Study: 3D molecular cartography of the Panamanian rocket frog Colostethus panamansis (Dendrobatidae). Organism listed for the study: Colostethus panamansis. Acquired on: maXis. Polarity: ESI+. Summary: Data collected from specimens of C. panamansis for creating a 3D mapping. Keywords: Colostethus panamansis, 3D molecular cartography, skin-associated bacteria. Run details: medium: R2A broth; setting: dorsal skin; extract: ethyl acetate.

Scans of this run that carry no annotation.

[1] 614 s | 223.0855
质荷比  相对强度
132.0953  16
133.0211  21
139.0984  14
148.0856  14
149.0818  14
151.0420  14
164.1236  17
169.0473  16
176.0524  13
178.1248  23
179.0797  13
181.1782  14
183.0932  15
191.0189  14
193.0876  17
207.0528  71
209.0317  100
210.0287  40

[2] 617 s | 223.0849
质荷比  相对强度
95.0973  24
108.0935  21
142.0956  15
150.1307  20
151.0378  19
151.1036  17
160.9640  13
165.0919  19
165.1208  16
169.0488  20
184.1142  16
191.0215  43
195.0114  13
196.9993  15
207.0495  100
208.0518  42
209.0321  67
211.0251  15

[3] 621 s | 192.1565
质荷比  相对强度
100.0563  5
109.0819  10
119.0601  100
120.0661  9
123.0876  5
126.0962  4
135.0559  23
144.0577  5
147.0648  5
157.0226  5
164.0832  6
176.0835  4

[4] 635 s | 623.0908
质荷比  相对强度
126.0039  6
287.9747  5
289.9682  8
329.9936  6
331.9858  11
351.9911  7
353.9903  5
394.0078  19
414.0148  11
416.0089  16
456.0283  23
458.0317  6
476.0395  28
478.0334  37
540.0571  95
541.0582  12
558.0676  28
623.0906  100

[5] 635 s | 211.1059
质荷比  相对强度
123.0883  5
123.1270  6
126.1407  6
127.0916  5
129.0747  6
137.1056  6
138.1378  8
149.1445  5
166.0813  5
167.0765  14
167.1616  5
169.0922  76
170.0934  14
192.0851  14
193.0929  100
194.0948  7
209.1764  7
211.1048  47

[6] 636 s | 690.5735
质荷比  相对强度
109.1161  9
127.0993  9
137.1453  16
216.0781  8
219.2324  9
229.1480  9
234.1440  8
279.1161  10
309.1583  8
313.2976  19
336.1789  8
385.1788  8
410.2426  8
437.2344  82
438.2328  23
548.5154  9
549.5362  100
550.5386  15

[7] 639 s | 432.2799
质荷比  相对强度
107.0951  30
108.0993  6
119.0962  100
120.0995  7
121.1092  4
129.0672  7
133.0780  10
135.0925  65
136.0948  14
137.0807  5
146.0714  4
156.1201  3
281.1744  4
389.2236  3
389.2582  4
415.2554  5
429.3218  6
430.3363  4

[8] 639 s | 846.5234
质荷比  相对强度
119.0956  33
120.1012  15
135.0922  16
175.1259  7
191.0994  7
248.1467  8
260.0940  7
273.0713  8
281.1666  17
282.1736  8
326.0028  9
356.6911  8
415.2447  28
428.1808  7
437.2291  100
438.2393  13
439.2399  8
510.2875  8

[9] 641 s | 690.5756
质荷比  相对强度
95.0915  10
115.0873  8
121.1128  10
130.0620  6
147.0858  6
207.0808  6
237.2443  18
254.1075  6
258.1321  7
306.1223  6
346.1217  8
346.1849  6
364.1749  6
437.2336  19
549.5380  100
550.3302  6
550.5467  34
551.5549  6

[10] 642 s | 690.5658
质荷比  相对强度
123.1333  8
209.0968  6
237.2429  7
239.2682  6
335.2479  9
336.1387  6
347.2661  8
363.2087  7
377.2980  7
392.2708  5
396.1404  9
437.2298  6
461.2419  6
475.1935  6
549.5399  100
550.5472  33
551.5571  16
615.3166  6

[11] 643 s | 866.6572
质荷比  相对强度
122.0737  9
211.2136  7
220.0588  9
239.2565  9
268.0842  17
285.1284  6
286.0954  13
295.1858  8
346.2308  6
357.2282  6
377.1841  7
437.2357  9
563.5531  100
564.5601  50
565.5458  24
766.3337  7
830.6353  8
863.4124  7

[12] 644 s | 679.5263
质荷比  相对强度
174.0749  5
211.2390  5
239.1218  6
279.2654  5
287.1714  5
290.9739  6
293.1065  5
386.2477  6
438.2402  6
535.5258  19
536.5358  10
537.5269  9
558.2305  8
622.0817  11
677.3243  7
677.3626  6
677.5087  6
679.5240  100

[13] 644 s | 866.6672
质荷比  相对强度
118.1011  7
152.0781  6
188.1081  9
197.1531  5
220.0533  17
250.0688  5
304.1042  6
356.2496  5
473.2046  6
491.1678  7
532.3446  6
563.5563  100
564.5590  32
565.5563  13
565.5982  8
566.5396  7
782.6520  5
783.6145  6

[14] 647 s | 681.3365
质荷比  相对强度
136.0748  9
173.0889  10
189.1146  6
210.2428  8
263.1965  5
270.2581  9
287.1699  5
313.2941  6
401.2207  7
438.2342  7
460.1797  5
591.3367  11
592.3333  11
622.0833  6
635.3149  9
678.5200  5
679.5193  12
681.3351  100

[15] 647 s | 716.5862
质荷比  相对强度
212.0322  10
230.1493  7
266.2785  7
280.2978  7
301.1503  7
315.1740  19
319.1451  10
337.2674  8
338.2062  9
357.1794  9
398.1911  7
454.2110  8
515.8685  8
575.5591  100
576.5551  25
577.5757  29
579.5614  7
662.1738  7

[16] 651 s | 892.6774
质荷比  相对强度
109.1094  6
135.0945  4
145.0544  4
188.1115  4
207.1308  7
220.0631  5
228.0823  4
248.2276  4
273.1006  4
286.1041  5
304.1110  6
506.2821  5
589.5716  100
590.5795  29
591.5717  22
596.3057  4
808.6136  6
845.5256  4

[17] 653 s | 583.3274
质荷比  相对强度
115.0808  6
123.0528  9
141.1198  5
159.0962  6
173.0778  5
189.1051  13
205.0790  6
221.1146  6
245.1261  5
267.1812  7
281.1418  5
342.1461  5
396.3956  6
456.2469  5
486.2139  7
515.3452  5
558.0698  5
583.3287  100

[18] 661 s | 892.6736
质荷比  相对强度
137.1464  3
152.0847  4
170.0960  3
188.1105  13
220.0587  14
265.2788  6
268.0844  5
304.1055  8
308.0782  4
326.0906  4
424.1790  3
588.6039  3
589.5726  100
590.5773  38
591.5852  15
592.5783  4
809.6215  6
856.6421  3

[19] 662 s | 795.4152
质荷比  相对强度
115.0863  10
146.0120  8
164.9477  15
202.0329  9
204.1186  9
223.0798  8
237.1262  9
247.0730  12
254.1400  9
281.1830  10
326.2032  9
383.2431  9
428.2952  11
608.2783  8
705.4811  11
706.4070  8
745.2848  8
795.4153  100

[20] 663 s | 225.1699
质荷比  相对强度
95.0592  9
109.0745  25
111.0625  11
123.0877  7
126.0670  9
130.9563  8
133.1235  6
137.1119  7
149.1088  9
152.0643  8
152.0817  7
159.1101  9
165.1424  100
166.1440  8
191.1308  7
201.8231  6
207.1544  18
208.1567  9

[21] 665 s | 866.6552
质荷比  相对强度
155.1016  3
188.1078  9
220.0608  6
223.1963  3
239.2574  8
268.0860  3
286.0950  5
304.1120  3
337.2661  3
435.2383  4
563.5557  100
564.5585  37
565.5522  19
566.5626  7
782.6032  10
783.6185  4
827.4415  3
866.6542  4

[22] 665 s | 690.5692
质荷比  相对强度
95.0975  7
107.0975  13
123.1275  7
135.1268  8
136.0740  7
236.1034  5
237.2396  8
239.2536  12
283.1582  6
292.1933  6
321.1914  5
321.2692  6
354.1926  5
378.1550  5
379.2520  6
549.5397  100
550.5425  54
551.5457  14

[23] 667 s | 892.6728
质荷比  相对强度
109.1094  3
188.1096  11
206.1195  4
220.0626  9
233.2461  3
265.2731  3
268.0881  3
304.1077  7
339.3149  3
589.5751  100
590.5177  3
590.5779  35
590.7825  3
591.5841  12
592.5868  5
808.6203  8
810.6226  6
889.6537  3

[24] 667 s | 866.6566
质荷比  相对强度
188.1150  5
206.1256  7
220.0564  6
268.0830  8
291.0715  6
304.1047  4
313.3001  3
321.2715  3
340.1728  3
408.2012  3
553.2418  3
563.5562  100
564.5599  45
565.5494  13
567.2249  3
782.6111  3
848.6520  5
866.6623  5

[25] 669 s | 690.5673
质荷比  相对强度
95.0960  13
109.1095  5
115.0842  5
140.0789  5
219.2284  6
229.1535  5
237.2385  10
239.2675  7
280.2875  6
282.3055  7
293.0833  6
313.1079  5
313.3012  6
351.2784  5
387.0832  5
549.5380  100
550.5364  40
551.5523  14

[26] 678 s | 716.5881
质荷比  相对强度
95.0968  9
105.0840  5
135.1021  5
135.1254  6
164.0208  6
191.1953  6
196.0963  5
265.2798  15
280.2891  6
281.2901  5
370.1606  5
438.1819  5
563.5457  6
572.5173  5
575.5574  100
576.5592  33
577.5707  27
578.5697  7

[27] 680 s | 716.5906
质荷比  相对强度
109.1115  5
120.9795  5
149.1485  4
159.1215  4
163.1689  4
164.0252  6
171.0839  4
251.2572  6
259.1776  5
265.2784  5
273.1545  4
280.2903  9
339.3336  4
350.1559  6
575.5568  100
576.5590  40
577.5754  29
578.5828  12

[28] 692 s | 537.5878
质荷比  相对强度
123.0535  7
153.1017  4
168.1133  4
193.0981  5
233.1432  4
249.0819  4
254.2664  6
256.2881  7
281.3278  13
282.3047  100
283.3069  23
284.3321  6
288.0766  4
299.3353  14
311.3226  9
461.3199  5
485.3482  5
535.3206  4

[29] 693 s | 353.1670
质荷比  相对强度
144.0915  13
147.1063  25
151.0896  20
159.1061  25
168.1165  12
173.1195  32
174.1223  10
175.1011  100
185.1263  14
187.1109  8
189.1169  38
191.1006  8
263.1577  9
291.1588  19
308.1571  13
309.1767  21
321.3004  8
351.2243  10

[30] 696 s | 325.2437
质荷比  相对强度
101.0665  4
120.0166  4
137.1061  5
139.0763  5
141.1059  5
145.1143  4
170.1745  5
174.0657  4
203.1978  4
217.0668  4
220.1192  4
236.1468  4
269.2386  7
280.1811  7
307.2926  4
309.2328  4
323.1760  4
325.2446  100

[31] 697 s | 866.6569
质荷比  相对强度
151.1644  4
188.1108  8
189.1210  3
206.1286  2
220.0586  12
239.2585  5
251.2582  2
268.0855  3
286.0994  4
304.1066  5
554.0635  7
555.0529  3
563.5549  100
564.5629  34
565.5411  7
566.5467  3
782.6006  5
784.5926  2

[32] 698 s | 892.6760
质荷比  相对强度
188.1074  6
189.1179  2
220.0578  9
221.0635  2
265.2803  4
268.0836  6
286.0946  6
290.0621  2
304.1074  6
326.0950  5
339.3191  2
563.5506  2
589.5750  100
590.5776  31
591.5756  11
592.5829  3
808.6172  6
888.6645  3

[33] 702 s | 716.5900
质荷比  相对强度
121.1108  3
135.1315  6
137.1442  2
149.1512  4
165.1753  4
219.2337  5
237.2415  8
238.2432  4
265.2764  10
280.2873  4
311.2850  9
339.1659  3
339.3243  4
575.5582  100
576.5657  50
577.5704  19
578.5549  3
714.3271  3

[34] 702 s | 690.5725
质荷比  相对强度
95.0952  6
121.1121  4
123.1282  3
133.0981  3
171.1085  3
219.2290  5
237.1337  5
237.2389  11
238.2529  4
239.2564  8
255.1424  3
280.2941  8
282.3040  6
313.2987  4
486.0899  3
549.5371  100
550.5450  35
551.5528  12

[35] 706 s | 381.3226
质荷比  相对强度
112.0824  10
123.1314  16
178.1024  13
185.1563  10
195.1383  11
206.1368  12
207.1205  11
234.1346  15
235.1300  12
235.1675  11
239.1586  10
279.1919  16
291.1960  40
292.2021  14
335.1903  11
336.2618  44
337.2576  12
381.3208  100

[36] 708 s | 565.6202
质荷比  相对强度
149.1457  6
175.1059  5
195.1362  6
281.3213  25
282.3065  100
283.3097  20
291.1556  4
299.3336  14
300.3397  5
309.3577  15
310.3407  84
311.1566  7
311.3442  28
312.3436  6
327.3708  22
390.1756  4
473.2903  4
562.4644  6

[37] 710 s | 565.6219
质荷比  相对强度
107.0533  4
122.1069  4
126.1100  5
133.0721  4
211.1113  4
254.2865  4
281.3203  15
282.3071  100
283.3114  20
287.0630  5
299.3386  17
309.1430  5
309.3524  17
310.3384  97
311.3427  22
312.3588  7
327.3702  25
565.6273  6

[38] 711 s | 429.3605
质荷比  相对强度
95.0613  5
95.0916  5
109.1103  5
113.1026  5
129.0813  5
151.1214  6
156.1229  5
159.0818  6
168.1204  5
172.0614  6
191.1987  6
208.1077  5
301.3205  6
315.1536  6
319.3290  8
387.2335  10
427.2869  6
429.3582  100

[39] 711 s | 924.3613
质荷比  相对强度
223.0821  21
239.1113  8
281.0738  8
285.0371  14
299.0920  27
300.0897  9
355.1028  100
356.1037  32
357.1062  13
359.0655  43
360.0612  12
361.0677  9
371.1347  49
372.1349  15
429.1278  34
430.1243  10
431.1302  8
445.1609  24

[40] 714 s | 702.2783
质荷比  相对强度
223.0911  47
224.0972  16
225.0884  11
281.0881  31
285.0451  28
299.0995  50
300.1055  21
341.0616  10
355.1151  100
356.1166  30
357.1198  20
359.0789  78
360.0754  12
371.1436  22
429.1502  13
445.1757  17
561.5604  28
562.5668  21

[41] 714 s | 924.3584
质荷比  相对强度
239.1263  10
267.0346  7
285.0453  8
299.1006  44
300.0985  13
341.0672  7
355.1165  100
356.1193  35
357.1180  11
359.0734  22
360.0806  11
371.1494  36
372.1497  12
373.1442  9
429.1403  32
430.1430  14
431.1551  7
445.1783  7

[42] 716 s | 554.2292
质荷比  相对强度
223.0970  66
225.0789  94
227.0777  18
267.0402  13
279.2105  13
281.1017  12
285.0557  40
299.1092  78
300.1152  33
303.0729  10
350.3568  12
355.1281  100
356.1322  23
371.1652  22
373.1359  12
393.2787  10
551.7161  24
552.4012  11

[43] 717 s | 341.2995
质荷比  相对强度
100.0352  76
129.0624  100
140.1324  74
151.1295  81
177.0873  73
181.1520  71
182.1243  77
189.0823  68
193.1189  85
207.0907  96
207.1796  69
209.0877  65
212.0355  67
215.1217  79
246.2295  65
290.2732  66
339.2319  80
339.4088  85

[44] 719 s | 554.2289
质荷比  相对强度
223.0963  77
224.0980  29
225.0790  100
226.0765  12
227.0698  14
267.0427  16
281.0970  14
281.9757  12
285.0543  54
299.1089  83
300.1111  25
301.1025  15
303.0663  18
355.1256  88
356.1194  29
357.1246  29
359.0829  16
551.7139  28

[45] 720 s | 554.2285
质荷比  相对强度
223.0966  79
224.0975  27
225.0766  97
226.0781  19
227.0702  12
267.0378  16
281.0928  16
285.0527  43
286.0538  12
287.0468  11
299.1078  94
300.1095  23
303.0663  16
355.1227  100
356.1220  39
357.1204  17
371.1634  11
373.1444  12

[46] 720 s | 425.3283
质荷比  相对强度
111.0682  68
111.0994  84
132.1172  57
154.8889  65
163.0998  69
171.0338  69
171.1111  70
174.1682  85
212.2399  56
239.1891  77
309.2003  57
324.2041  74
351.2720  71
365.2137  59
377.2722  56
382.3532  66
406.1461  64
423.1924  100

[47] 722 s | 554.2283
质荷比  相对强度
207.0621  11
223.0951  80
224.0970  19
225.0766  92
226.0771  20
267.0365  16
269.0149  9
281.0923  15
285.0515  58
286.0533  13
299.1055  95
300.1065  25
301.1027  12
303.0639  18
355.1211  100
356.1235  29
357.1205  16
371.1547  11

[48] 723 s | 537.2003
质荷比  相对强度
223.0928  23
225.0773  13
267.0443  8
281.3336  14
282.3205  100
283.3219  13
285.0513  18
285.0881  9
286.0581  11
287.0442  10
299.1052  47
299.3493  16
300.1050  11
303.0636  10
355.1218  27
357.1168  8
359.0876  16
461.3450  13

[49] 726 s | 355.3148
质荷比  相对强度
95.0978  45
103.0945  48
109.1172  100
123.0668  44
131.1024  43
149.0933  31
181.0639  37
183.1084  34
192.1273  36
195.0903  32
224.1655  39
228.1292  33
239.2307  37
258.0825  31
265.1794  44
295.2933  31
308.1647  55
308.2161  41

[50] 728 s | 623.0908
质荷比  相对强度
287.9911  9
289.9829  7
330.0043  6
332.0036  15
352.0098  8
354.0066  7
374.0189  8
394.0308  25
414.0341  15
416.0341  20
456.0503  16
458.0487  9
476.0595  29
478.0594  51
479.0613  7
540.0837  100
541.0840  13
558.0988  43

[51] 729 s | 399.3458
质荷比  相对强度
145.1442  80
153.1114  66
156.0478  61
164.1293  68
174.0815  71
180.0835  65
185.1033  99
217.1317  66
236.1617  84
250.1932  64
263.2014  65
281.1175  86
283.2044  79
302.3373  71
336.2760  75
337.2743  100
355.2632  66
381.2692  64

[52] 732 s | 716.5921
质荷比  相对强度
97.1162  5
123.0593  3
135.1353  3
220.2501  3
237.2575  10
265.2942  8
280.3121  3
308.3273  3
311.2998  4
322.2883  3
339.3358  8
407.2465  3
411.1928  3
483.4527  4
549.5724  3
575.5878  100
576.5915  34
577.6080  14

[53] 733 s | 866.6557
质荷比  相对强度
101.1076  4
105.0873  4
121.1210  4
188.1193  13
250.0896  5
268.0978  4
287.0395  4
300.0269  5
304.1227  4
343.2745  6
351.2680  5
395.2249  5
554.0845  4
563.5857  100
564.5901  39
565.5702  11
565.7219  6
807.8278  4

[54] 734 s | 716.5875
质荷比  相对强度
107.0976  8
115.0596  4
120.9805  5
135.1332  4
137.0800  7
151.1662  4
164.0276  7
165.1861  5
177.1840  6
219.2434  7
237.2529  6
247.2816  7
265.2900  5
280.3127  9
575.5877  100
576.5862  45
577.5928  21
593.4186  5

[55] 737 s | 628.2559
质荷比  相对强度
133.1038  18
167.0786  23
207.0651  16
223.0966  53
225.0735  38
226.0791  15
285.0524  30
287.0474  14
299.1110  27
301.1021  28
341.0702  14
355.1236  100
356.1247  32
357.1190  22
359.0842  26
371.1494  28
374.1367  16
625.4185  15

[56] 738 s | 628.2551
质荷比  相对强度
133.1034  21
167.0716  14
177.1381  15
223.0947  66
224.0953  15
225.0762  50
285.0516  28
299.1050  75
300.1002  20
341.0615  14
355.1210  100
356.1239  54
357.1264  17
359.0872  32
360.0772  17
371.1545  16
372.1571  16
429.1469  17

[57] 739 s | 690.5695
质荷比  相对强度
103.1381  5
115.0895  16
123.1350  7
135.1343  8
149.1573  5
163.1722  6
237.2572  10
239.2696  8
267.2018  6
275.1606  5
279.0364  5
280.3022  9
319.1571  5
387.2447  5
549.5671  100
550.5731  50
551.5725  11
552.5844  7

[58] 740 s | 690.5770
质荷比  相对强度
95.1015  13
97.0815  7
121.1221  11
135.1392  6
152.1761  6
188.1003  6
203.1319  8
280.3069  16
305.1789  7
311.3087  19
351.2471  7
367.1482  6
378.2473  6
549.5671  100
550.5679  29
551.5640  7
551.6033  7
657.3205  6

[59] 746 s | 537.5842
质荷比  相对强度
128.9317  7
133.1024  17
139.0920  6
153.0727  8
195.1362  9
259.1399  8
281.3310  12
282.3215  100
283.3230  29
293.1725  9
295.1903  6
299.3490  6
305.0401  8
327.2513  9
353.1346  6
365.2205  9
461.3350  17
461.3819  9

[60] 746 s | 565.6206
质荷比  相对强度
123.0441  8
154.0421  9
173.0999  7
177.1471  8
197.1575  8
225.1548  7
237.1516  7
281.3381  18
282.3197  100
283.3199  14
299.3442  22
300.3591  11
309.3684  22
310.3568  92
311.3622  17
327.3860  10
335.1732  7
357.0401  7

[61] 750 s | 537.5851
质荷比  相对强度
109.1140  5
137.0760  3
151.1349  3
221.1489  4
234.1139  3
237.1463  4
247.0471  4
254.2832  7
259.1271  3
261.1694  3
266.1491  3
281.3371  8
282.3205  100
283.3224  20
299.3453  16
379.2169  3
461.3494  14
494.3123  3

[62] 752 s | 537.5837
质荷比  相对强度
119.1053  4
127.0900  3
147.0959  3
205.1771  3
233.1177  3
281.3403  19
282.3190  100
283.1579  3
283.3228  33
284.3253  3
286.0901  3
293.2365  3
299.1083  3
299.3469  13
361.0673  3
403.2135  3
461.3324  3
535.4419  4

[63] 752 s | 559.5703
质荷比  相对强度
97.1090  62
133.0853  61
137.0934  75
185.1337  59
221.1512  59
245.1752  100
287.1824  72
298.1819  65
313.3305  63
332.1867  57
337.0365  65
340.2947  83
364.1976  68
373.1744  63
374.1775  77
433.2861  68
517.3532  68
557.4973  76

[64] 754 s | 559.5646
质荷比  相对强度
136.1150  69
177.1396  81
186.0625  85
187.1251  68
196.1732  94
205.1207  100
225.0903  71
232.0770  82
275.2733  68
280.2141  85
286.1283  80
299.3443  74
300.1698  95
313.3171  79
317.0581  72
325.1141  68
418.2301  72
429.2006  100

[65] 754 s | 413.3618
质荷比  相对强度
97.0799  90
149.0345  62
156.1241  63
161.1646  70
190.1174  60
196.0944  65
213.1604  100
225.1682  78
232.1074  90
238.1549  65
281.1329  56
300.2702  56
303.0646  62
327.2323  61
366.1684  65
367.2512  56
379.1397  56
411.4112  71

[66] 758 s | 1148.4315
质荷比  相对强度
167.0779  11
223.0966  14
225.0745  9
239.1294  12
297.1277  10
299.1034  49
355.1216  100
356.1232  32
357.1201  23
359.0789  38
360.0803  13
371.1534  56
372.1561  22
373.1500  22
429.1501  53
430.1437  22
431.1458  13
445.1873  22

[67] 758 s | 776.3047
质荷比  相对强度
167.0765  15
223.0935  25
225.0770  18
285.0508  24
297.1243  17
299.1044  65
301.1011  12
341.0608  12
355.1204  100
356.1313  21
357.1117  16
359.0818  39
360.0833  15
371.1565  50
372.1544  24
373.1328  16
429.1507  27
445.1883  12

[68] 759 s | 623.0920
质荷比  相对强度
267.9775  5
274.9698  7
289.9843  10
332.0109  9
352.0129  12
374.0191  11
394.0277  16
414.0354  22
416.0334  12
456.0529  24
458.0501  8
476.0604  20
478.0616  37
479.0653  8
494.0718  5
540.0829  100
541.0844  15
558.0977  33

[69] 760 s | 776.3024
质荷比  相对强度
223.0957  35
225.0754  26
285.0507  33
297.1247  14
299.1063  95
300.1108  14
301.1045  13
341.0673  14
355.1208  100
356.1216  47
357.1181  44
359.0833  45
360.0816  16
371.1565  29
372.1533  25
373.1569  14
429.1529  33
430.1516  14

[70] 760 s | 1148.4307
质荷比  相对强度
223.0926  9
285.0480  7
297.1280  12
299.1072  24
355.1197  100
356.1224  28
357.1184  16
359.0826  25
360.0760  8
371.1549  60
372.1568  19
373.1427  17
415.0960  8
429.1510  40
430.1566  19
431.1513  13
445.1861  31
446.1876  12

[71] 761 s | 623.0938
质荷比  相对强度
269.9781  9
290.9663  7
332.0038  10
352.0114  12
354.0044  8
394.0275  28
414.0403  17
416.0313  13
456.0536  22
458.0507  9
476.0634  22
477.0666  6
478.0567  31
479.0770  6
540.0833  100
541.0892  16
558.0977  36
559.1057  8

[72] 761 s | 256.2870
质荷比  相对强度
125.0938  23
138.0535  47
154.1057  59
155.0944  49
155.1663  22
156.1184  27
169.1282  20
171.1101  22
173.1314  19
175.0825  25
180.0825  23
182.1427  75
210.1400  65
211.1525  39
212.1555  100
212.1961  28
213.1020  25
240.1534  25

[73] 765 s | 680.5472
质荷比  相对强度
175.1044  6
269.0376  9
383.2004  12
439.2662  26
440.2683  7
495.3367  61
496.3404  25
497.3357  7
551.4065  99
552.4091  31
607.4759  100
608.4755  22
609.4661  6
663.5498  46
664.5455  19
665.5529  6
677.6082  6
678.5688  9

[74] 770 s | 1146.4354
质荷比  相对强度
223.0978  14
239.1309  10
285.0486  10
299.1062  31
355.1221  100
356.1215  30
357.1199  18
359.0800  24
371.1539  75
372.1561  18
373.1462  25
429.1503  55
430.1543  21
431.1432  10
445.1880  25
446.1807  11
447.1770  9
503.1801  12
